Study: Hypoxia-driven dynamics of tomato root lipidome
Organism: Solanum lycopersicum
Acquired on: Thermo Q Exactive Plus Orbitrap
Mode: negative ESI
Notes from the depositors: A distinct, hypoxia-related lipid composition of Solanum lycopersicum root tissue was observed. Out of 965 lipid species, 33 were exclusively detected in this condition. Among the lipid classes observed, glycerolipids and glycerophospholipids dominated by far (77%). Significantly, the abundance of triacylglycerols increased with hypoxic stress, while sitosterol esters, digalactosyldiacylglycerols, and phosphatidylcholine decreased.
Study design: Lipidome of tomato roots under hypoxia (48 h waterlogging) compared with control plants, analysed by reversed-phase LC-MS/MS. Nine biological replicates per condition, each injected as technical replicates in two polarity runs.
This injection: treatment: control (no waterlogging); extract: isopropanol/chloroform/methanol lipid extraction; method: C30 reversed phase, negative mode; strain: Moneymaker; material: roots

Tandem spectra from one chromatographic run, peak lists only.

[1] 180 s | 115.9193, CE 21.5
| m/z | rel. int. |
|---|---|
| 99.9243 | 108 |
| 115.9193 | 999 |

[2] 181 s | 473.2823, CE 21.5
| m/z | rel. int. |
|---|---|
| 57.9635 | 30 |
| 77.0334 | 30 |
| 145.8180 | 35 |
| 164.1481 | 37 |
| 172.0781 | 32 |
| 359.3815 | 45 |
| 457.3665 | 37 |
| 473.2824 | 999 |

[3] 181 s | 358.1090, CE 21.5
| m/z | rel. int. |
|---|---|
| 69.0222 | 999 |
| 99.9244 | 95 |
| 144.9219 | 100 |
| 313.1110 | 200 |

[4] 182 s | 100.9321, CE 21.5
| m/z | rel. int. |
|---|---|
| 99.9243 | 494 |
| 100.9026 | 14 |
| 100.9245 | 999 |
| 100.9321 | 963 |
| 100.9583 | 9 |

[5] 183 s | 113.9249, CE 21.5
| m/z | rel. int. |
|---|---|
| 52.9564 | 14 |
| 68.9942 | 248 |
| 69.9976 | 241 |
| 86.8857 | 18 |
| 97.9296 | 101 |
| 113.9249 | 999 |

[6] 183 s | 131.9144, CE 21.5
| m/z | rel. int. |
|---|---|
| 99.9244 | 380 |
| 100.9321 | 60 |
| 115.9193 | 999 |

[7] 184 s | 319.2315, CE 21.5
| m/z | rel. int. |
|---|---|
| 56.3292 | 30 |
| 70.4647 | 194 |
| 136.2985 | 30 |
| 208.2277 | 35 |
| 261.2226 | 72 |
| 319.2313 | 999 |

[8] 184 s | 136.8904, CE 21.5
| m/z | rel. int. |
|---|---|
| 93.0332 | 113 |
| 93.0442 | 82 |
| 136.8906 | 999 |

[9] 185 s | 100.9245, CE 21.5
| m/z | rel. int. |
|---|---|
| 54.9588 | 9 |
| 100.9245 | 999 |

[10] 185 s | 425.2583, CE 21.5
| m/z | rel. int. |
|---|---|
| 92.0370 | 45 |
| 140.1178 | 47 |
| 172.2101 | 48 |
| 202.9220 | 44 |
| 425.2582 | 999 |

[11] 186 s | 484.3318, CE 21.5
| m/z | rel. int. |
|---|---|
| 196.0373 | 86 |
| 287.2864 | 964 |
| 288.2929 | 93 |
| 344.3080 | 29 |
| 484.3312 | 999 |

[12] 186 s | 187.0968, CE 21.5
| m/z | rel. int. |
|---|---|
| 97.9296 | 199 |
| 98.9377 | 242 |
| 99.9242 | 230 |
| 111.0718 | 86 |
| 113.9250 | 657 |
| 115.9197 | 91 |
| 116.9274 | 89 |
| 125.0956 | 480 |
| 130.1292 | 63 |
| 142.9277 | 224 |
| 158.8919 | 146 |
| 159.8930 | 172 |
| 187.0970 | 999 |

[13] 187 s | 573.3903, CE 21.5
| m/z | rel. int. |
|---|---|
| 57.0421 | 64 |
| 71.0087 | 76 |
| 71.0127 | 66 |
| 78.9429 | 30 |
| 288.2920 | 377 |
| 421.5046 | 35 |
| 513.3690 | 999 |

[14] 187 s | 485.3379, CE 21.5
| m/z | rel. int. |
|---|---|
| 53.9275 | 58 |
| 70.0545 | 33 |
| 196.0372 | 96 |
| 288.2926 | 983 |
| 485.3379 | 999 |

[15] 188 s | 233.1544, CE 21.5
| m/z | rel. int. |
|---|---|
| 70.3235 | 151 |
| 70.3276 | 30 |
| 137.2418 | 21 |
| 233.1543 | 999 |

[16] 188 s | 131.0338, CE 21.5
| m/z | rel. int. |
|---|---|
| 85.0642 | 116 |
| 87.0437 | 371 |
| 99.9243 | 999 |
| 113.9249 | 864 |
| 131.0338 | 220 |

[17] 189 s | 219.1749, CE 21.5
| m/z | rel. int. |
|---|---|
| 219.1307 | 7 |
| 219.1397 | 5 |
| 219.1750 | 999 |
| 219.2103 | 6 |
| 219.2189 | 7 |

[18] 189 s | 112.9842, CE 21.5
| m/z | rel. int. |
|---|---|
| 68.9942 | 999 |
| 112.9842 | 104 |

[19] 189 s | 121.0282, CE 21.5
| m/z | rel. int. |
|---|---|
| 71.1192 | 164 |
| 71.1232 | 108 |
| 75.5139 | 42 |
| 77.9188 | 46 |
| 109.7476 | 46 |
| 121.0282 | 999 |

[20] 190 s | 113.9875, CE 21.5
| m/z | rel. int. |
|---|---|
| 68.9942 | 999 |
| 69.9976 | 735 |
| 95.9307 | 63 |
| 97.9299 | 408 |
| 113.9874 | 166 |

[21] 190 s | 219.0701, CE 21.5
| m/z | rel. int. |
|---|---|
| 219.0701 | 5 |
| 219.1308 | 8 |
| 219.1749 | 999 |
| 219.2100 | 6 |
| 219.2189 | 6 |

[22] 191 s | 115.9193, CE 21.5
| m/z | rel. int. |
|---|---|
| 99.9243 | 109 |
| 115.9193 | 999 |

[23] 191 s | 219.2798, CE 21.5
| m/z | rel. int. |
|---|---|
| 219.1306 | 7 |
| 219.1396 | 5 |
| 219.1749 | 999 |
| 219.2104 | 6 |
| 219.2191 | 8 |
| 219.2792 | 5 |

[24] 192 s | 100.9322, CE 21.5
| m/z | rel. int. |
|---|---|
| 56.9111 | 8 |
| 100.9321 | 999 |

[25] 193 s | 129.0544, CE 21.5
| m/z | rel. int. |
|---|---|
| 53.4047 | 226 |
| 55.1341 | 252 |
| 70.5909 | 923 |
| 70.5951 | 612 |
| 78.2269 | 245 |
| 78.8984 | 243 |
| 95.6789 | 261 |
| 99.9242 | 999 |

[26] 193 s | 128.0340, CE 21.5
| m/z | rel. int. |
|---|---|
| 60.8858 | 146 |
| 69.9123 | 365 |
| 69.9165 | 999 |
| 128.0337 | 542 |

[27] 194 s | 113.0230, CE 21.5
| m/z | rel. int. |
|---|---|
| 68.9942 | 999 |

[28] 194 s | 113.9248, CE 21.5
| m/z | rel. int. |
|---|---|
| 68.9942 | 388 |
| 69.9977 | 378 |
| 97.9299 | 136 |
| 103.1194 | 23 |
| 113.9249 | 999 |

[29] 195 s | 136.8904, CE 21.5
| m/z | rel. int. |
|---|---|
| 93.0333 | 121 |
| 93.0441 | 47 |
| 136.8906 | 999 |

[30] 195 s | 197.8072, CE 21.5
| m/z | rel. int. |
|---|---|
| 112.9843 | 75 |
| 148.1612 | 32 |
| 160.8409 | 90 |
| 162.8380 | 207 |
| 163.0343 | 33 |
| 173.0694 | 32 |
| 197.8071 | 999 |

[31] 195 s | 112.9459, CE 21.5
| m/z | rel. int. |
|---|---|
| 68.9942 | 999 |

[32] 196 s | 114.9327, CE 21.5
| m/z | rel. int. |
|---|---|
| 58.0124 | 24 |
| 59.9443 | 23 |
| 68.9941 | 115 |
| 84.9147 | 21 |
| 97.9301 | 78 |
| 99.9243 | 685 |
| 114.9327 | 999 |

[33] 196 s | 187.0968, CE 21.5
| m/z | rel. int. |
|---|---|
| 97.9297 | 162 |
| 98.1161 | 46 |
| 98.9377 | 125 |
| 99.9244 | 187 |
| 100.8695 | 53 |
| 113.9247 | 436 |
| 115.9197 | 65 |
| 116.9270 | 90 |
| 125.0958 | 429 |
| 142.9278 | 88 |
| 143.8983 | 55 |
| 158.8927 | 76 |
| 187.0967 | 999 |

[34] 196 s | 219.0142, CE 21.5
| m/z | rel. int. |
|---|---|
| 219.1306 | 7 |
| 219.1396 | 5 |
| 219.1749 | 999 |
| 219.2105 | 6 |
| 219.2188 | 8 |

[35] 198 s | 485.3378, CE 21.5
| m/z | rel. int. |
|---|---|
| 53.0083 | 59 |
| 55.9016 | 64 |
| 141.9285 | 66 |
| 196.0370 | 143 |
| 288.2929 | 999 |
| 371.2301 | 75 |
| 395.1354 | 77 |
| 485.3378 | 992 |

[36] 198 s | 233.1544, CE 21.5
| m/z | rel. int. |
|---|---|
| 63.8838 | 17 |
| 94.1151 | 18 |
| 188.9433 | 24 |
| 233.1543 | 999 |

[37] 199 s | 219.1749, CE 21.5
| m/z | rel. int. |
|---|---|
| 70.3130 | 10 |
| 219.1749 | 999 |

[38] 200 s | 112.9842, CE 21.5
| m/z | rel. int. |
|---|---|
| 68.9942 | 999 |
| 112.9842 | 102 |

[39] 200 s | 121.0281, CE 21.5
| m/z | rel. int. |
|---|---|
| 53.8863 | 40 |
| 58.4796 | 35 |
| 61.3139 | 38 |
| 71.1179 | 138 |
| 71.1218 | 106 |
| 112.5189 | 41 |
| 114.9512 | 41 |
| 121.0282 | 999 |

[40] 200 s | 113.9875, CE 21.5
| m/z | rel. int. |
|---|---|
| 50.9378 | 68 |
| 68.9942 | 875 |
| 69.9976 | 999 |
| 78.0665 | 81 |
| 86.1206 | 72 |
| 97.9296 | 346 |
| 110.0628 | 82 |
| 113.9875 | 269 |
